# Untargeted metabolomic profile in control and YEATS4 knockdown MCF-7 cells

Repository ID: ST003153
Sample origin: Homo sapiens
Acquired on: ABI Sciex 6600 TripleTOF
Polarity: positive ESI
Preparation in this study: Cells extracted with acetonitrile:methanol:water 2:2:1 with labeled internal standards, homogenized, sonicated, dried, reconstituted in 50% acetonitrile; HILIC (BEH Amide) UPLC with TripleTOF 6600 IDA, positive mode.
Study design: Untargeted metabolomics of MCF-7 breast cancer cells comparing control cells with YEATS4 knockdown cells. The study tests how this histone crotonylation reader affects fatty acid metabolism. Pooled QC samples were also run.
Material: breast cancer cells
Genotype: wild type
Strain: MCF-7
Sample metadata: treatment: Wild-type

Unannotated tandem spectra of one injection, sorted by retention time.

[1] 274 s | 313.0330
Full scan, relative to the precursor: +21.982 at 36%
| m/z | rel. int. |
|---|---|
| 45.046 | 4 |
| 56.968 | 9 |
| 91.058 | 13 |
| 98.973 | 9 |
| 123.092 | 4 |
| 126.064 | 4 |
| 137.052 | 9 |
| 139.105 | 4 |
| 140.006 | 4 |
| 148.001 | 9 |
| 158.057 | 4 |
| 163.974 | 100 |
| 164.983 | 4 |
| 165.961 | 4 |
| 167.053 | 4 |
| 170.052 | 4 |
| 171.062 | 4 |
| 175.966 | 4 |
| 181.989 | 4 |
| 186.842 | 4 |
| 226.095 | 4 |
| 248.079 | 4 |
| 253.100 | 4 |
| 265.029 | 4 |
| 267.069 | 9 |
| 268.003 | 13 |
| 295.068 | 4 |
| 296.008 | 4 |
| 304.693 | 4 |

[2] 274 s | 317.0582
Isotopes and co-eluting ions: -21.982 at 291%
| m/z | rel. int. |
|---|---|
| 51.036 | 20 |
| 71.075 | 20 |
| 86.097 | 20 |
| 98.983 | 40 |
| 119.088 | 20 |
| 147.088 | 40 |
| 148.955 | 20 |
| 150.996 | 20 |
| 157.136 | 20 |
| 163.975 | 40 |
| 165.968 | 20 |
| 167.973 | 20 |
| 169.988 | 40 |
| 196.942 | 20 |
| 198.980 | 20 |
| 211.085 | 20 |
| 213.085 | 20 |
| 214.960 | 40 |
| 216.028 | 17 |
| 216.959 | 20 |
| 217.947 | 17 |
| 219.835 | 17 |
| 222.957 | 20 |
| 225.105 | 17 |
| 226.266 | 17 |
| 227.990 | 17 |
| 232.038 | 17 |
| 232.996 | 17 |
| 233.810 | 17 |
| 235.784 | 17 |
| 235.909 | 17 |
| 237.800 | 17 |
| 238.882 | 17 |
| 256.974 | 100 |
| 275.012 | 20 |
| 276.015 | 40 |

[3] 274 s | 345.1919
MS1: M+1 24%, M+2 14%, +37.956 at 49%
| m/z | rel. int. |
|---|---|
| 44.050 | 100 |
| 96.985 | 10 |
| 98.979 | 10 |
| 115.090 | 30 |
| 130.934 | 10 |
| 132.103 | 10 |
| 143.088 | 10 |
| 152.041 | 10 |
| 161.105 | 10 |
| 163.975 | 30 |
| 169.073 | 10 |
| 174.056 | 10 |
| 181.092 | 10 |
| 185.091 | 20 |
| 199.989 | 10 |
| 202.949 | 10 |
| 214.101 | 10 |
| 217.065 | 10 |
| 218.945 | 10 |
| 220.063 | 10 |
| 227.017 | 10 |
| 242.992 | 10 |
| 243.977 | 10 |
| 244.153 | 20 |
| 256.128 | 10 |
| 256.985 | 20 |
| 268.880 | 10 |
| 270.898 | 10 |
| 271.724 | 10 |
| 274.025 | 10 |
| 275.966 | 10 |
| 286.030 | 10 |
| 286.874 | 10 |
| 293.956 | 10 |
| 297.909 | 10 |
| 304.183 | 10 |

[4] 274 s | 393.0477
| m/z | rel. int. |
|---|---|
| 126.023 | 100 |
| 147.081 | 6 |
| 169.988 | 10 |
| 251.052 | 13 |
| 259.934 | 6 |
| 261.968 | 6 |
| 279.954 | 10 |
| 376.303 | 6 |
| 393.044 | 13 |

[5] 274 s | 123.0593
| m/z | rel. int. |
|---|---|
| 41.026 | 31 |
| 42.034 | 92 |
| 44.037 | 9 |
| 50.896 | 9 |
| 51.026 | 10 |
| 51.927 | 9 |
| 53.041 | 42 |
| 54.037 | 10 |
| 55.023 | 9 |
| 55.973 | 9 |
| 56.966 | 9 |
| 59.003 | 9 |
| 60.962 | 9 |
| 62.914 | 9 |
| 66.983 | 9 |
| 70.065 | 9 |
| 70.942 | 9 |
| 71.941 | 9 |
| 75.051 | 9 |
| 77.040 | 9 |
| 78.035 | 42 |
| 79.869 | 9 |
| 80.049 | 100 |
| 81.046 | 42 |
| 82.054 | 10 |
| 85.112 | 9 |
| 92.968 | 9 |
| 95.067 | 10 |
| 98.108 | 9 |
| 99.984 | 9 |
| 106.037 | 10 |
| 107.074 | 9 |
| 109.149 | 9 |
| 110.964 | 9 |
| 115.060 | 9 |
| 123.061 | 31 |

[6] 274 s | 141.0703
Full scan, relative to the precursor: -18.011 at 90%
| m/z | rel. int. |
|---|---|
| 81.045 | 100 |
| 82.054 | 8 |
| 95.063 | 21 |
| 123.061 | 17 |

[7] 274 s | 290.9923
| m/z | rel. int. |
|---|---|
| 120.084 | 100 |
| 131.053 | 4 |
| 163.974 | 12 |
| 165.970 | 13 |
| 166.088 | 19 |

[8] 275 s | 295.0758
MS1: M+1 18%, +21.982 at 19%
| m/z | rel. int. |
|---|---|
| 45.050 | 4 |
| 57.986 | 4 |
| 58.958 | 4 |
| 73.913 | 4 |
| 84.079 | 4 |
| 120.083 | 17 |
| 126.006 | 4 |
| 141.031 | 4 |
| 149.066 | 4 |
| 163.970 | 100 |
| 166.095 | 9 |
| 167.964 | 4 |
| 169.986 | 13 |
| 181.946 | 4 |
| 183.982 | 4 |
| 211.911 | 4 |
| 212.917 | 9 |
| 240.027 | 4 |
| 268.033 | 4 |
| 270.912 | 4 |
| 276.733 | 4 |
| 291.110 | 4 |

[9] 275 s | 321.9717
| m/z | rel. int. |
|---|---|
| 56.965 | 29 |
| 84.045 | 15 |
| 86.100 | 15 |
| 98.975 | 58 |
| 116.016 | 15 |
| 125.834 | 15 |
| 131.007 | 15 |
| 163.972 | 100 |
| 190.904 | 15 |
| 196.946 | 29 |
| 204.038 | 15 |
| 204.926 | 12 |
| 205.071 | 12 |
| 207.034 | 12 |
| 209.093 | 12 |
| 213.138 | 12 |
| 214.964 | 73 |
| 217.235 | 15 |
| 218.859 | 12 |
| 221.748 | 12 |
| 223.144 | 12 |
| 225.133 | 12 |
| 226.207 | 12 |
| 226.783 | 12 |
| 232.968 | 15 |
| 234.937 | 15 |
| 235.101 | 15 |
| 247.730 | 15 |
| 250.934 | 15 |
| 273.019 | 15 |
| 281.087 | 15 |
| 287.194 | 15 |
| 288.992 | 15 |
| 292.955 | 15 |
| 304.951 | 29 |
| 305.194 | 15 |

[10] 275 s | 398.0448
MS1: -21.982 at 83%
| m/z | rel. int. |
|---|---|
| 126.025 | 14 |
| 148.008 | 100 |
| 273.016 | 63 |
| 288.992 | 7 |

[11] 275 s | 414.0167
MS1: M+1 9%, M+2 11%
| m/z | rel. int. |
|---|---|
| 163.974 | 7 |
| 288.995 | 100 |

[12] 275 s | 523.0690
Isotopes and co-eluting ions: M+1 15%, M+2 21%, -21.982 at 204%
| m/z | rel. int. |
|---|---|
| 148.008 | 100 |
| 273.028 | 67 |
| 288.995 | 35 |
| 398.033 | 33 |

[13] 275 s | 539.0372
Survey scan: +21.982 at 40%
| m/z | rel. int. |
|---|---|
| 126.023 | 5 |
| 148.008 | 9 |
| 163.985 | 20 |
| 273.030 | 13 |
| 288.995 | 50 |
| 414.018 | 100 |
| 415.011 | 4 |

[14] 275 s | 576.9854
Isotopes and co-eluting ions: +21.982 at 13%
| m/z | rel. int. |
|---|---|
| 163.977 | 7 |
| 184.081 | 5 |
| 288.995 | 12 |
| 389.042 | 7 |
| 414.021 | 36 |
| 451.964 | 100 |
| 535.908 | 5 |

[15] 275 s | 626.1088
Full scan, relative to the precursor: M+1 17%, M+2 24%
| m/z | rel. int. |
|---|---|
| 126.025 | 7 |
| 251.046 | 100 |
| 376.066 | 19 |

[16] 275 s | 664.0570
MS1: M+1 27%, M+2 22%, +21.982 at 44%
| m/z | rel. int. |
|---|---|
| 251.043 | 26 |
| 376.063 | 8 |
| 414.015 | 100 |

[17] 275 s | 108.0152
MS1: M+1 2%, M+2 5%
| m/z | rel. int. |
|---|---|
| 43.040 | 86 |
| 44.052 | 100 |
| 48.077 | 86 |
| 51.939 | 86 |
| 53.952 | 86 |
| 55.065 | 86 |
| 64.891 | 100 |
| 66.058 | 86 |
| 68.040 | 86 |
| 71.972 | 86 |
| 76.075 | 86 |
| 76.954 | 86 |
| 81.049 | 100 |
| 82.942 | 86 |
| 85.971 | 86 |
| 87.960 | 86 |
| 89.914 | 86 |
| 91.060 | 86 |
| 91.867 | 86 |
| 96.110 | 86 |
| 97.994 | 86 |
| 106.132 | 86 |

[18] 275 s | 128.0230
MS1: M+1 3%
| m/z | rel. int. |
|---|---|
| 44.050 | 100 |

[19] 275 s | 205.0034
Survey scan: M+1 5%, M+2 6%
| m/z | rel. int. |
|---|---|
| 56.966 | 60 |
| 100.013 | 8 |
| 118.069 | 23 |
| 120.929 | 10 |
| 132.085 | 5 |
| 143.078 | 5 |
| 144.086 | 9 |
| 146.062 | 14 |
| 163.974 | 100 |
| 181.986 | 8 |

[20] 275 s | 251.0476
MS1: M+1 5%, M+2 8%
| m/z | rel. int. |
|---|---|
| 108.014 | 15 |
| 126.026 | 100 |

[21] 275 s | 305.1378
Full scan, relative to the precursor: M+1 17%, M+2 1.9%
| m/z | rel. int. |
|---|---|
| 108.015 | 12 |
| 110.073 | 8 |
| 112.089 | 9 |
| 126.026 | 100 |
| 150.060 | 14 |
| 243.135 | 5 |
| 270.101 | 8 |

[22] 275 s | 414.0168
| m/z | rel. int. |
|---|---|
| 163.974 | 6 |
| 288.995 | 100 |

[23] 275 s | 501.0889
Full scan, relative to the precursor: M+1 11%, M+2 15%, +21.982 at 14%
| m/z | rel. int. |
|---|---|
| 126.026 | 100 |
| 251.048 | 80 |
| 288.997 | 7 |

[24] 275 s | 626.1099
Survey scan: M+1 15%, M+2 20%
| m/z | rel. int. |
|---|---|
| 126.025 | 8 |
| 251.048 | 100 |
| 376.066 | 15 |

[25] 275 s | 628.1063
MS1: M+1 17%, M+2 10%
| m/z | rel. int. |
|---|---|
| 126.025 | 11 |
| 251.045 | 100 |
| 252.046 | 4 |
| 253.042 | 38 |
| 376.063 | 13 |
| 378.069 | 10 |

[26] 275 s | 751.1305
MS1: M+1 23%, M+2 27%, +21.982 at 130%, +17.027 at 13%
| m/z | rel. int. |
|---|---|
| 126.025 | 7 |
| 251.045 | 44 |
| 253.040 | 5 |
| 376.066 | 95 |
| 501.092 | 100 |
| 626.103 | 10 |
| 751.134 | 4 |

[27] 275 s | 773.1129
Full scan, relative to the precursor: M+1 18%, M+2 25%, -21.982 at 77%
| m/z | rel. int. |
|---|---|
| 398.047 | 19 |
| 523.073 | 100 |
| 648.092 | 5 |
| 773.113 | 4 |

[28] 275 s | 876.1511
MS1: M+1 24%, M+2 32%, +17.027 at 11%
| m/z | rel. int. |
|---|---|
| 251.045 | 9 |
| 376.071 | 7 |
| 501.086 | 53 |
| 523.069 | 20 |
| 626.103 | 100 |
| 751.138 | 11 |

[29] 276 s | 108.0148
| m/z | rel. int. |
|---|---|
| 40.009 | 100 |
| 41.945 | 100 |
| 44.012 | 100 |
| 45.064 | 100 |
| 47.936 | 100 |
| 49.978 | 100 |
| 53.961 | 100 |
| 54.932 | 100 |
| 68.921 | 100 |
| 72.051 | 100 |
| 74.873 | 100 |
| 77.936 | 100 |
| 80.057 | 100 |
| 81.046 | 100 |
| 84.869 | 100 |
| 85.890 | 100 |
| 92.065 | 100 |
| 93.893 | 100 |
| 94.966 | 100 |
| 95.916 | 100 |

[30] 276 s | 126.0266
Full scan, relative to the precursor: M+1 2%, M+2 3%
| m/z | rel. int. |
|---|---|
| 44.051 | 100 |
